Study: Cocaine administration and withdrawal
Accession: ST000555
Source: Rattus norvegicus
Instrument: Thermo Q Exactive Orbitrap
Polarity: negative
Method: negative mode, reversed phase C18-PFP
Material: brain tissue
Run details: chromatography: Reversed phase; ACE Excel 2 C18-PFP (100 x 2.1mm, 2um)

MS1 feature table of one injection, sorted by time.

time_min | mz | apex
5.47 | 459.4 | 2.7e4
5.47 | 321.2 | 2.4e4
5.47 | 336.4 | 2.3e4
5.47 | 171.2 | 2.3e4
5.47 | 778.4 | 2.2e4
5.47 | 860.2 | 1.6e4
5.47 | 928.0 | 1.2e4
5.47 | 629.4 | 9.3e3
5.48 | 872.3 | 3.8e4
5.48 | 992.9 | 3.8e4
5.48 | 246.2 | 3.6e4
5.48 | 903.7 | 2.8e4
5.48 | 729.3 | 2.7e4
5.48 | 996.3 | 1.9e4
5.49 | 335.2 | 3.8e4
5.49 | 247.2 | 3.1e4
5.49 | 654.5 | 3.0e4
5.49 | 355.2 | 2.6e4
5.49 | 647.7 | 2.4e4
5.49 | 809.4 | 1.9e4
5.49 | 890.4 | 1.9e4
5.49 | 602.3 | 1.6e4
5.49 | 747.2 | 7.1e3
5.49 | 683.1 | 3.1e4
5.49 | 621.2 | 2.7e4
5.49 | 681.9 | 2.4e4
5.49 | 393.0 | 1.5e4
5.49 | 651.7 | 1.4e4
5.49 | 763.8 | 1.3e4
5.49 | 806.8 | 1.2e4
5.49 | 732.5 | 1.1e4
5.49 | 600.9 | 1.1e4
5.50 | 888.0 | 3.4e4
5.50 | 653.3 | 3.4e4
5.50 | 792.0 | 2.8e4
5.50 | 894.6 | 2.0e4
5.50 | 712.5 | 1.9e4
5.50 | 601.4 | 1.7e4
5.50 | 795.2 | 1.2e4
5.51 | 804.1 | 3.7e4
5.51 | 780.1 | 2.7e4
5.51 | 945.3 | 1.8e4
5.51 | 671.4 | 1.4e4
5.51 | 938.1 | 1.4e4
5.51 | 570.2 | 9.8e3
5.51 | 992.5 | 2.1e4
5.51 | 897.5 | 2.0e4
5.51 | 886.1 | 2.0e4
5.51 | 597.5 | 1.5e4
5.51 | 902.1 | 1.4e4
5.51 | 392.4 | 1.3e4
5.51 | 719.5 | 1.3e4
5.51 | 745.5 | 8.9e3
5.51 | 472.2 | 8.6e3
5.51 | 936.1 | 7.1e3
5.52 | 555.9 | 4.2e4
5.52 | 661.2 | 4.1e4
5.52 | 818.1 | 3.0e4
5.52 | 658.2 | 2.2e4
5.52 | 917.2 | 2.0e4
5.52 | 699.4 | 1.8e4
5.52 | 844.5 | 1.6e4
5.52 | 340.4 | 1.5e4
5.52 | 221.1 | 1.4e4
5.52 | 547.6 | 1.3e4
5.52 | 375.2 | 1.3e4
5.52 | 199.1 | 1.2e4
5.52 | 129.0 | 1.2e4
5.52 | 576.4 | 1.1e4
5.52 | 568.5 | 1.1e4
5.52 | 679.2 | 9.7e3
5.52 | 579.3 | 9.0e3
5.52 | 946.8 | 8.1e3
5.52 | 164.1 | 7.8e3
5.52 | 862.4 | 7.8e3
5.52 | 478.4 | 7.5e3
5.52 | 983.0 | 7.5e3
5.52 | 173.1 | 7.1e3
5.52 | 811.3 | 7.0e3
5.53 | 534.0 | 2.6e4
5.53 | 638.2 | 2.1e4
5.53 | 237.3 | 2.0e4
5.53 | 971.9 | 2.0e4
5.53 | 805.2 | 2.0e4
5.53 | 89.0 | 1.7e4
5.53 | 941.9 | 1.3e4
5.53 | 389.3 | 1.3e4
5.53 | 880.3 | 1.1e4
5.53 | 900.3 | 9.8e3
5.53 | 619.3 | 8.5e3
5.53 | 101.0 | 7.6e3
5.53 | 848.1 | 3.1e4
5.53 | 781.2 | 2.6e4
5.53 | 795.6 | 1.8e4
5.53 | 926.7 | 1.5e4
5.53 | 893.4 | 1.3e4
5.53 | 865.3 | 1.2e4
5.53 | 95.0 | 1.0e4
5.53 | 278.2 | 9.9e3
5.53 | 405.3 | 9.5e3
